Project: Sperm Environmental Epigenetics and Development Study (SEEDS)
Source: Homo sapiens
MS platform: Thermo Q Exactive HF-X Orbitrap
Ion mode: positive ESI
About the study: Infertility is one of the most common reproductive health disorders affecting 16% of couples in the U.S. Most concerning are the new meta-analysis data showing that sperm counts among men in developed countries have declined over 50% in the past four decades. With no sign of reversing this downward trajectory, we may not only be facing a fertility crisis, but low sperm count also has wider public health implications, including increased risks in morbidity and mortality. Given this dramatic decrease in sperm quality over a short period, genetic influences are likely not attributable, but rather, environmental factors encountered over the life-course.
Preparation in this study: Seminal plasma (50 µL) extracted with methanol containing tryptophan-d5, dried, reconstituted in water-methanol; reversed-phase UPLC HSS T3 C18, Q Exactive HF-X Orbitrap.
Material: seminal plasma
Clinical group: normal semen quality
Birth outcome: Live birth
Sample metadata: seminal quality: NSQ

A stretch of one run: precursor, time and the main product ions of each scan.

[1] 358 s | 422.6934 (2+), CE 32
  (70.0286, 31%)
  (70.0652, 100%)
  (71.6651, 7%)
  (72.0812, 13%)
  (75.0008, 8%)
  (76.4212, 7%)
  (84.0443, 12%)
  (84.0807, 23%)
  (86.0965, 19%)
  (110.0716, 20%)
  (129.1023, 16%)
  (177.5168, 7%)
  (185.0529, 10%)
  (216.2439, 8%)
  (229.1547, 37%)
  (306.0184, 8%)
  (315.2032, 10%)
  (328.2803, 8%)
  (357.1477, 11%)
  (386.1782, 10%)
  (399.6836, 13%)
  (501.2120, 10%)
  (616.2341, 19%)

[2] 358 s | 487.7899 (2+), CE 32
  (70.0655, 15%)
  (72.0809, 45%)
  (84.0450, 7%)
  (84.0808, 13%)
  (102.0552, 10%)
  (106.0500, 30%)
  (115.0866, 5%)
  (120.0810, 85%)
  (127.0870, 7%)
  (129.1023, 30%)
  (142.0867, 11%)
  (169.0970, 6%)
  (183.1145, 5%)
  (187.1079, 100%)
  (188.1122, 6%)
  (201.1223, 14%)
  (215.1027, 45%)
  (229.1192, 9%)
  (253.1208, 7%)
  (314.1733, 5%)
  (380.6992, 11%)
  (433.2064, 7%)
  (481.5862, 6%)
  (481.9202, 5%)
  (482.2498, 5%)
  (532.2681, 27%)
  (604.8217, 35%)
  (605.3207, 19%)
  (605.8227, 5%)
  (661.3150, 32%)
  (662.3132, 8%)
  (664.3581, 5%)
  (678.3640, 11%)
  (678.8631, 12%)
  (760.3810, 34%)
  (761.3812, 10%)

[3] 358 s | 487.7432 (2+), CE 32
  (70.0653, 11%)
  (72.0809, 41%)
  (84.0445, 7%)
  (84.0808, 9%)
  (88.0398, 6%)
  (102.0552, 7%)
  (106.0500, 25%)
  (112.0865, 5%)
  (120.0810, 70%)
  (121.0847, 5%)
  (127.0860, 8%)
  (129.1025, 22%)
  (142.0862, 11%)
  (169.0971, 5%)
  (183.1135, 5%)
  (187.1080, 100%)
  (188.1106, 7%)
  (201.1234, 13%)
  (215.1027, 36%)
  (229.1189, 11%)
  (239.1511, 5%)
  (253.1186, 6%)
  (380.6966, 9%)
  (433.2062, 5%)
  (481.5814, 5%)
  (532.2740, 23%)
  (533.2739, 5%)
  (590.8235, 4%)
  (604.8256, 24%)
  (605.3216, 14%)
  (661.3159, 26%)
  (662.3126, 5%)
  (678.3568, 12%)
  (678.8570, 8%)
  (760.3837, 27%)
  (761.3882, 8%)

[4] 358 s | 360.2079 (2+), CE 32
  (70.0654, 4%)
  (110.0713, 21%)
  (112.0867, 2%)
  (133.5896, 2%)
  (155.5795, 2%)
  (173.0926, 2%)
  (180.0880, 2%)
  (184.0368, 3%)
  (185.1026, 17%)
  (185.6038, 2%)
  (201.1273, 2%)
  (215.1137, 2%)
  (232.1416, 10%)
  (235.1166, 5%)
  (275.1118, 2%)
  (277.1406, 3%)
  (279.1769, 2%)
  (294.1673, 3%)
  (297.1845, 3%)
  (312.1759, 2%)
  (312.6736, 2%)
  (313.6864, 2%)
  (315.1949, 6%)
  (322.6922, 5%)
  (331.6976, 3%)
  (333.2022, 2%)
  (342.1957, 8%)
  (342.7002, 3%)
  (351.2025, 28%)
  (351.7055, 10%)
  (352.1771, 2%)
  (360.2079, 100%)
  (369.1996, 22%)
  (370.2015, 2%)
  (442.2705, 2%)
  (460.2807, 2%)

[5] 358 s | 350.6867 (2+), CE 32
  (70.0654, 5%)
  (84.0444, 17%)
  (84.0812, 20%)
  (102.0563, 8%)
  (110.0715, 100%)
  (111.0756, 4%)
  (124.0692, 5%)
  (129.1024, 10%)
  (138.0671, 6%)
  (175.5806, 6%)
  (183.1171, 4%)
  (185.0980, 9%)
  (195.0843, 5%)
  (201.1272, 7%)
  (202.1088, 10%)
  (213.0959, 36%)
  (247.1307, 5%)
  (258.0981, 17%)
  (275.1248, 30%)
  (281.1637, 5%)
  (295.1602, 6%)
  (297.1856, 15%)
  (304.1640, 5%)
  (315.1204, 11%)
  (315.1967, 28%)
  (316.1993, 4%)
  (320.1397, 4%)
  (323.6701, 8%)
  (332.1410, 5%)
  (332.6745, 38%)
  (333.1956, 17%)
  (336.9318, 7%)
  (341.6810, 59%)
  (342.1823, 27%)
  (350.6877, 32%)
  (424.2672, 5%)

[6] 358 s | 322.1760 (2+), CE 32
  (84.0444, 10%)
  (84.0811, 8%)
  (86.0973, 14%)
  (110.0712, 87%)
  (122.7110, 5%)
  (147.1183, 6%)
  (156.0763, 100%)
  (159.0905, 6%)
  (185.0972, 8%)
  (187.7728, 6%)
  (202.1089, 13%)
  (213.1291, 8%)
  (217.1231, 7%)
  (231.1364, 7%)
  (258.1005, 12%)
  (275.1242, 84%)
  (276.1286, 18%)
  (277.6145, 6%)
  (278.1043, 6%)
  (293.1365, 21%)
  (295.1613, 9%)
  (297.1858, 16%)
  (299.6218, 9%)
  (300.1217, 16%)
  (304.1666, 17%)
  (304.6790, 8%)
  (313.1732, 39%)
  (313.6783, 20%)
  (315.1937, 44%)
  (322.1773, 11%)
  (333.2047, 10%)

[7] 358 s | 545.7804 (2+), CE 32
  (84.0445, 11%)
  (84.0810, 9%)
  (86.0965, 14%)
  (88.0393, 6%)
  (101.0710, 6%)
  (102.0556, 3%)
  (110.0714, 13%)
  (112.0879, 3%)
  (129.1023, 13%)
  (130.0502, 2%)
  (133.0609, 12%)
  (156.0768, 3%)
  (175.1187, 4%)
  (185.1651, 4%)
  (232.1409, 13%)
  (244.0887, 4%)
  (367.1439, 2%)
  (442.2680, 3%)
  (460.2815, 11%)
  (461.2811, 3%)
  (470.7506, 3%)
  (471.2465, 2%)
  (479.2580, 4%)
  (479.7564, 7%)
  (480.2524, 3%)
  (488.2659, 5%)
  (488.7688, 3%)
  (516.2855, 3%)
  (536.7805, 4%)
  (537.2725, 5%)
  (537.7722, 2%)
  (545.7805, 100%)
  (573.8026, 3%)
  (609.3112, 6%)
  (609.8181, 3%)
  (719.4120, 4%)

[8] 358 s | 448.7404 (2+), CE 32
  (70.0651, 3%)
  (72.0809, 24%)
  (83.0602, 3%)
  (84.0447, 7%)
  (84.0809, 9%)
  (86.0966, 7%)
  (110.0714, 100%)
  (111.0745, 4%)
  (129.1021, 6%)
  (130.0653, 4%)
  (159.0921, 8%)
  (195.0871, 5%)
  (213.0984, 25%)
  (269.1232, 12%)
  (286.1515, 11%)
  (384.2195, 4%)
  (397.2253, 7%)
  (411.2263, 9%)
  (411.7251, 3%)
  (439.7366, 5%)
  (448.7406, 75%)
  (557.3170, 6%)
  (585.3222, 7%)
  (656.3901, 11%)
  (657.3865, 3%)
  (684.3824, 18%)
  (685.3807, 5%)

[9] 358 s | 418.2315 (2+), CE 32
  (82.0651, 32%)
  (84.0445, 17%)
  (84.0809, 4%)
  (86.0967, 6%)
  (100.0753, 28%)
  (110.0719, 34%)
  (128.0707, 99%)
  (128.0917, 6%)
  (129.1024, 4%)
  (145.0969, 33%)
  (163.1084, 9%)
  (167.0927, 4%)
  (195.0875, 17%)
  (201.1252, 5%)
  (297.1872, 7%)
  (315.1912, 14%)
  (333.2062, 5%)
  (377.7149, 7%)
  (382.7022, 6%)
  (391.2169, 3%)
  (391.7081, 14%)
  (400.2195, 13%)
  (400.7159, 11%)
  (409.2286, 40%)
  (409.7350, 16%)
  (418.2320, 100%)
  (424.2595, 5%)
  (442.2697, 12%)
  (450.2158, 5%)
  (460.2834, 37%)
  (467.2336, 4%)
  (527.2905, 9%)
  (545.3001, 15%)
  (655.3395, 15%)
  (656.3309, 10%)
  (673.3459, 10%)

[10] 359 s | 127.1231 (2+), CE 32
  (55.0182, 4%)
  (55.0546, 4%)
  (57.0452, 5%)
  (71.0495, 5%)
  (81.0338, 5%)
  (81.0701, 4%)
  (82.0651, 56%)
  (84.0808, 21%)
  (86.0601, 3%)
  (95.0081, 10%)
  (96.0083, 3%)
  (99.0033, 13%)
  (99.0442, 5%)
  (100.0759, 11%)
  (109.0282, 10%)
  (113.0189, 100%)
  (127.1237, 4%)

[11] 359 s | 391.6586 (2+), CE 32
  (69.0699, 9%)
  (70.0653, 3%)
  (71.0862, 5%)
  (86.0964, 100%)
  (87.1000, 3%)
  (110.0714, 32%)
  (129.1035, 5%)
  (130.0656, 4%)
  (149.0235, 47%)
  (159.0916, 10%)
  (167.0354, 7%)
  (188.0711, 10%)
  (201.1262, 3%)
  (264.2239, 3%)
  (304.1018, 18%)
  (322.1180, 18%)
  (332.0983, 5%)
  (350.1094, 16%)
  (391.6615, 11%)
  (447.1286, 5%)
  (465.1261, 15%)
  (669.2336, 9%)

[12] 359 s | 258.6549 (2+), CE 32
  (62.5869, 13%)
  (80.4842, 13%)
  (84.0443, 54%)
  (84.0809, 17%)
  (85.0284, 32%)
  (86.0966, 21%)
  (104.1075, 100%)
  (104.2493, 14%)
  (127.0497, 32%)
  (129.1022, 19%)
  (164.9001, 19%)
  (184.0727, 14%)
  (195.0398, 15%)
  (202.9151, 13%)
  (215.5835, 17%)
  (218.8684, 54%)
  (229.9239, 28%)
  (241.0828, 12%)
  (243.9314, 19%)
  (244.9289, 22%)
  (250.2426, 15%)
  (302.7887, 16%)
